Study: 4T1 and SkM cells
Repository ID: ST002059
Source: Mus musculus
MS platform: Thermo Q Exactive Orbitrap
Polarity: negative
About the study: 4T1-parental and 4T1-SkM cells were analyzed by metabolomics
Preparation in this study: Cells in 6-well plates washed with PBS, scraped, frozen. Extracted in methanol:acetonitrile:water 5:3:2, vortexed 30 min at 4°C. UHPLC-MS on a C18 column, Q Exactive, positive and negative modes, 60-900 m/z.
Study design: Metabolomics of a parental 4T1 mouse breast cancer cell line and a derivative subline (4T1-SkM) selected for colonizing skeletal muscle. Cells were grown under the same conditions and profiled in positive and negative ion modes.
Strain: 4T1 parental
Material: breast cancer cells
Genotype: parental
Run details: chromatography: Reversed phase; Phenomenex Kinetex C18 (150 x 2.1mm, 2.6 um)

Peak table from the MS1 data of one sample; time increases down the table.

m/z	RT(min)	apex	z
125.899	2.44	6.7e3	-
227.793	2.44	3.8e3	-
92.024	2.46	3.7e4	-
90.008	2.46	2.8e4	-
91.029	2.46	1.4e4	-
93.008	2.46	1.2e4	-
251.202	2.46	9.3e3	-
535.350	2.46	3.3e3	-
199.133	2.46	2.5e3	-
169.958	2.46	2.1e3	-
327.233	2.47	6.2e4	1
132.867	2.47	4.4e4	-
171.102	2.47	1.6e4	-
388.298	2.47	9.3e3	-
157.871	2.47	6.7e3	-
277.217	2.47	6.6e3	-
379.297	2.47	5.7e3	-
187.097	2.47	4.8e3	-
545.210	2.47	4.1e3	-
182.920	2.47	4.1e3	-
528.255	2.47	3.9e3	-
525.310	2.47	3.8e3	-
185.118	2.47	3.5e3	-
313.165	2.47	3.3e3	-
157.991	2.47	2.9e3	-
155.082	2.47	2.8e3	-
223.020	2.47	1.9e3	-
194.988	2.48	1.5e4	-
392.320	2.48	1.1e4	-
409.254	2.48	8.5e3	-
513.238	2.48	8.3e3	-
535.275	2.48	6.7e3	-
180.923	2.48	6.3e3	-
71.012	2.48	6.2e3	-
495.300	2.48	5.9e3	-
330.291	2.48	5.5e3	-
144.991	2.48	5.2e3	-
78.917	2.48	4.1e3	-
309.174	2.48	3.7e3	-
845.639	2.48	3.5e3	-
